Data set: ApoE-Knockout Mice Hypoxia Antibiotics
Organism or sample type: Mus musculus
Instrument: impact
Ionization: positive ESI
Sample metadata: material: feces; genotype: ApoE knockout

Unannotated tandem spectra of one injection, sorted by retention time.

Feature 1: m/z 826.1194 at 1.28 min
146.059 723
188.068 6523
189.073 723
204.026 530
205.098 1666
472.175 594
535.191 555
540.001 646
622.029 10000
623.025 1925

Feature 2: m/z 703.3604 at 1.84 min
225.123 4949
242.149 9814
244.093 5596
260.085 10000
329.180 5469
331.123 9478
343.161 8706
371.120 4321
701.419 9834
703.365 5220

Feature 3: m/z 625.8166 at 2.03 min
129.100 961
136.076 1581
187.143 2517
215.138 1109
217.137 1501
273.123 872
439.267 895
622.027 3269
623.031 10000
624.034 2350

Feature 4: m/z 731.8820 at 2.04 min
120.080 8242
226.118 2173
267.149 10000
268.151 1830
277.118 2546
295.143 5283
355.196 1790
357.210 3120
424.185 4697
469.240 2488

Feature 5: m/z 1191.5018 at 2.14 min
337.253 1020
462.266 10000
463.267 3513
464.269 947
480.276 7261
481.278 2036
498.288 5317
499.292 2213
516.298 1627
1031.587 1550

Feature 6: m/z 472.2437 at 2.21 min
110.070 427
124.075 508
168.064 489
180.101 10000
181.105 998
182.110 292
199.181 363
303.171 1052
347.158 1327
348.164 312

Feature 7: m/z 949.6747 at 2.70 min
189.163 3962
233.152 3733
247.168 4304
393.313 3982
422.314 3752
439.320 10000
440.324 3562
457.327 9600
458.332 3562
475.342 4399

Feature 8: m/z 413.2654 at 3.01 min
91.052 980
147.117 1571
149.094 1166
159.116 1149
217.161 929
217.190 1030
235.168 1368
253.192 895
269.198 997
413.267 10000

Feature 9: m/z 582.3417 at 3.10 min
146.060 10000
147.061 2708
171.115 1433
174.053 4443
175.056 1204
192.065 3433
211.135 938
213.163 885
355.257 1522
558.014 867

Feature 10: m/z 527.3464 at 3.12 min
166.086 933
168.102 3972
169.108 849
217.159 10000
218.160 1199
235.169 5127
236.169 1099
293.183 1499
400.247 3665
401.252 791

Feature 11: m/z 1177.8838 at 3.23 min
339.268 742
340.271 181
357.279 10000
358.282 2788
359.284 367
375.289 1412
376.291 428
767.580 249
785.590 720
786.594 608

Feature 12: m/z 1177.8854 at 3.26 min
184.071 657
339.268 503
357.278 10000
358.281 2212
373.272 515
375.287 1567
376.288 553
785.596 1351
786.595 499
787.599 399

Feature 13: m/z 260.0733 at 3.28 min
159.065 1143
175.043 1228
184.073 1185
200.068 1126
202.030 1143
203.039 2998
216.048 3657
230.027 1490
245.051 10000
246.052 2295

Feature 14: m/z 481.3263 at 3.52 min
107.088 474
121.095 534
149.095 514
245.153 555
257.197 494
308.294 1139
309.292 625
313.278 635
429.334 585
481.327 10000

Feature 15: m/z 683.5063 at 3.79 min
185.164 350
208.157 369
242.958 350
405.090 359
430.203 369
622.024 632
680.475 359
681.365 534
681.455 602
683.505 10000

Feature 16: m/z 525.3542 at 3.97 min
81.071 573
98.983 573
136.063 428
155.008 758
161.119 447
184.072 1458
199.148 437
313.277 437
339.289 1973
525.354 10000

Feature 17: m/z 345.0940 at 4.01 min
105.031 1406
161.097 914
163.072 970
203.139 1421
217.158 10000
218.163 1758
219.156 970
235.167 2236
297.094 1603
317.112 984

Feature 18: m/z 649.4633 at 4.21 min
103.056 845
123.046 806
131.088 766
155.008 1395
169.084 904
335.215 1689
337.233 2063
612.922 963
647.446 746
649.463 10000

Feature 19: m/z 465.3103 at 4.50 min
133.095 810
140.076 639
151.073 781
155.010 739
294.313 923
295.321 1037
312.329 753
463.298 1008
463.398 767
465.310 10000

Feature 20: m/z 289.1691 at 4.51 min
95.084 1003
121.098 840
182.099 959
183.104 1622
197.108 5649
198.057 856
198.114 10000
199.117 2006
200.122 929
289.167 1726

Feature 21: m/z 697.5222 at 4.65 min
110.073 440
143.088 475
162.091 440
184.082 440
193.164 475
235.169 440
338.250 440
370.265 451
548.760 475
697.521 10000

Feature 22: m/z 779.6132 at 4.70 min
146.981 1317
184.074 5171
321.240 10000
322.242 2715
479.279 386
481.362 519
575.495 674
597.492 725
598.488 417
721.476 504

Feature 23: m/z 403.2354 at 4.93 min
174.088 3606
188.107 9780
189.108 2463
202.123 4673
213.115 5342
228.137 5020
373.192 10000
387.205 2954
388.214 3296
403.236 4021

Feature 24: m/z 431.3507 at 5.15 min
95.083 919
104.994 383
123.081 1050
141.089 416
151.075 10000
152.078 2571
180.078 361
251.184 394
289.146 481
289.268 394

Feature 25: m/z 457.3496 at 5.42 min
93.046 881
121.094 683
177.091 639
197.072 903
219.172 2512
261.131 661
285.240 881
313.200 947
324.182 705
457.347 10000

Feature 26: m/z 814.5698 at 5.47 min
86.093 569
124.999 650
146.981 1191
184.073 10000
185.074 738
552.535 515
631.505 941
755.501 1300
756.502 981
814.570 941

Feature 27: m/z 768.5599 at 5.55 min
146.983 3088
164.997 795
184.073 10000
575.517 586
583.466 695
584.472 556
585.481 834
709.484 1082
710.495 646
766.536 1191

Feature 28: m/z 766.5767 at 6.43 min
146.982 1995
164.992 355
184.073 10000
185.078 1022
186.078 363
563.497 468
571.474 309
583.468 259
585.484 555
586.491 384

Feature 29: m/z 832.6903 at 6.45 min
146.980 1820
184.073 10000
282.277 1459
634.610 752
647.486 977
648.502 1128
652.621 1008
653.625 1143
771.496 887
830.559 1233

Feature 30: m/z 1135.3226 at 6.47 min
146.980 2373
184.073 10000
597.486 1290
695.449 2074
721.472 2074
728.510 1451
754.525 2627
758.581 1752
780.558 2603
782.567 1866
